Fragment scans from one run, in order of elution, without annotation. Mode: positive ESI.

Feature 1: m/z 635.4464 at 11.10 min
strong (>30%): 635.4488 633.4316
medium (5-30%): 523.3313 524.3311 521.3011 482.5342 179.1477 239.0585 349.2520 165.0536 329.1877 509.2865 338.1123 473.3000 178.1275 301.1365 617.4867 247.2099

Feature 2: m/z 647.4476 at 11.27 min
strong (>30%): 647.4506 286.1446 378.2388 535.3331
medium (5-30%): 587.4225 521.6228 645.5289 193.0558 444.3183 244.2229 268.1255 363.2702 176.0650 425.2147 430.9865 350.1574 231.1597 322.1695

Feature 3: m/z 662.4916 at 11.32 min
strong (>30%): 662.4934
medium (5-30%): 551.3214 90.9822 550.4969 336.1723 415.2831 462.4215 411.9640 206.8892 551.3837 200.8750 205.1175 281.3149 121.0727 221.0090 233.0905 137.0597 388.8603

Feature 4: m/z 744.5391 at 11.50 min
strong (>30%): 744.5379
medium (5-30%): 742.5208 684.5227 158.9696 233.0825 688.5108 452.7713 685.5228 572.3889 307.1425 633.4366 632.4214 87.0527 507.1462 308.1542 227.2083 390.2510 188.8843

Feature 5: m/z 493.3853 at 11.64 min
strong (>30%): 381.2637 493.3826
medium (5-30%): 269.1377 120.9898 427.2828 331.1420 343.2233 465.2993 191.1168 213.1085 304.1765 347.2454 367.0483 223.1303 253.1017 175.9536 199.0764 224.8796

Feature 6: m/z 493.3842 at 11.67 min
strong (>30%): 493.3866 381.2598
medium (5-30%): 382.2630 269.1385 491.2914 383.2488 269.9047 235.1319 309.1753 490.4045 184.8927 279.8971 270.1366 367.9211 352.2567 381.3229 198.0457 363.1780

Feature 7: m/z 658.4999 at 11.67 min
strong (>30%): 658.4999 656.4849
medium (5-30%): 546.3666 226.0766 544.3684 373.2438 655.4807 225.0757 320.1089 95.0913 545.3519 273.2197 301.1714 474.1571 329.2086 215.1038 80.9525 139.0874

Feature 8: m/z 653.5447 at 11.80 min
strong (>30%): 264.1226 265.1282
medium (5-30%): 264.1540 282.1356 192.1306 221.0537 227.0399 308.9480 395.1778 387.2438 217.0790 290.1759 599.4384 358.0329 225.1011 193.1419 158.9641 293.1735

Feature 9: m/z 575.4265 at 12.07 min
strong (>30%): 575.4258
medium (5-30%): 463.3059 464.3050 573.4802 572.5187 573.3879 327.2439 133.1006 256.9909 405.3033 163.0021 277.1904 321.2021 423.1436 313.1591 501.2940 287.1605 371.2347

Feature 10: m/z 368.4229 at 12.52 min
strong (>30%): 368.4221
medium (5-30%): 324.3212 106.0954 119.0863 183.1175 184.2012 165.1326 330.2125 81.0740 212.1400 243.0053 102.9776 263.1350 213.1211 255.1578 107.0927 129.0947 352.1776

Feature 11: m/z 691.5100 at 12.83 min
strong (>30%): 691.5102 689.4996
medium (5-30%): 689.4422 251.0885 351.1164 187.0038 505.3655 247.0854 241.0733 688.4948 180.1311 327.2330 163.0325 219.0637 317.8266 389.2929 647.4761 355.9453

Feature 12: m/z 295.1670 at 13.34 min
strong (>30%): 213.1132
medium (5-30%): 214.1181 295.1662 175.1031 170.0660 238.1212 254.1719 115.9715 237.1098 169.0720 106.0669 186.1022 286.1270 236.1358 265.1224 270.9279 117.9656 171.0810

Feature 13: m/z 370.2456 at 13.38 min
strong (>30%): 124.0918
medium (5-30%): 268.2671 148.0942 324.3221 368.4228 230.9081 230.8870 174.0735 195.0084 252.8235 287.1332 107.0684 125.1396 164.9210 176.0802 205.1350 210.8800 246.8790

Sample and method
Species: Mus musculus
MS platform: maXis
Study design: Metabolomes of organs from germ-free and specific pathogen free female mice were profiled to see how the microbiota shapes the chemistry of many body sites. Tissues were extracted with ethanol-water or methanol-water, with blanks and pooled mixes included.
Extract: ethanol-water (9:1)
Health: healthy
Sex: female
Method: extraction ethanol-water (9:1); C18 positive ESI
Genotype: specific pathogen free
Dataset: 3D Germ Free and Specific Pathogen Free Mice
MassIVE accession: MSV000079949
